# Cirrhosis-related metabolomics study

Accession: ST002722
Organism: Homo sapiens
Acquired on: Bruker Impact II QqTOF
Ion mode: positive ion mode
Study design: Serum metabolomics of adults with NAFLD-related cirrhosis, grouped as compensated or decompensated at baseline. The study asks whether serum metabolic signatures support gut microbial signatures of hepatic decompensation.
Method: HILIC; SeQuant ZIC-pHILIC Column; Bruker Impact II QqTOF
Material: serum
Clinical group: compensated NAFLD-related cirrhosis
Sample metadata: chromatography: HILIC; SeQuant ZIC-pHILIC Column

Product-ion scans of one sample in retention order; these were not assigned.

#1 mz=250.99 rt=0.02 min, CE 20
223.98 999
241.99 893
196.97 677
250.99 555

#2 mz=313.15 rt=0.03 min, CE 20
91.06 999
311.21 260
149.03 244

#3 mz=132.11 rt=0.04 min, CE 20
86.10 999
89.08 274

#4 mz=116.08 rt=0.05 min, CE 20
72.08 999
70.07 381

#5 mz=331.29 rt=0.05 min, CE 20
91.06 999
149.03 424

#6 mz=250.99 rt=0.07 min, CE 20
241.99 999
223.98 927
196.97 569
250.99 465

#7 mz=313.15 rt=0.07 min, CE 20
91.06 999
311.21 266
149.03 205

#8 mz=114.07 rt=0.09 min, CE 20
114.07 999
70.07 811

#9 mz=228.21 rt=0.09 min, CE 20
95.09 999
109.11 969
81.07 962

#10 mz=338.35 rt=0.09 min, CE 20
338.35 999
90.06 863

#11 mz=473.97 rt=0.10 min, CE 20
464.97 999

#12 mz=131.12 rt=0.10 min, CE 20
86.10 999
89.08 218

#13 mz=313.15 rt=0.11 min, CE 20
91.06 999
149.03 348

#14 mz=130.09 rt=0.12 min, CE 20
86.10 999
89.08 208

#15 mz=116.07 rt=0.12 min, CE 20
72.08 999
70.07 314

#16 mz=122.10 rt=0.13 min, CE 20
122.10 999

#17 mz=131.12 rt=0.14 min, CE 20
86.10 999
89.07 441

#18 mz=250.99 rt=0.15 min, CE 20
241.99 999
223.98 994
196.97 699
250.99 465

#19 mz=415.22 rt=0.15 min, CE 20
119.09 999

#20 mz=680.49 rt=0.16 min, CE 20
663.46 999
664.47 517
607.40 180
665.48 154
608.41 110

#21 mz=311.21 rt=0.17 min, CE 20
91.06 999
311.21 338
149.03 239

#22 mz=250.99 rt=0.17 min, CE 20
241.99 999
223.98 817
196.97 495
251.00 440

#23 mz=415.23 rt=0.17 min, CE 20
119.09 999

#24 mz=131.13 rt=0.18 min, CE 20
86.10 999
89.08 280

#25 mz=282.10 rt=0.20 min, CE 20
282.11 999
73.03 467

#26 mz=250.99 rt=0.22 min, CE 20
241.99 999
223.98 997
196.97 743
250.99 491

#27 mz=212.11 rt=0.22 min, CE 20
212.10 999
168.08 762

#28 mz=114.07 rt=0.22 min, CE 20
70.07 999
114.07 787

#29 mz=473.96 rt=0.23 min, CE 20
473.96 999
464.96 717

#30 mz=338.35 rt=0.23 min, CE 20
338.35 999
90.06 730
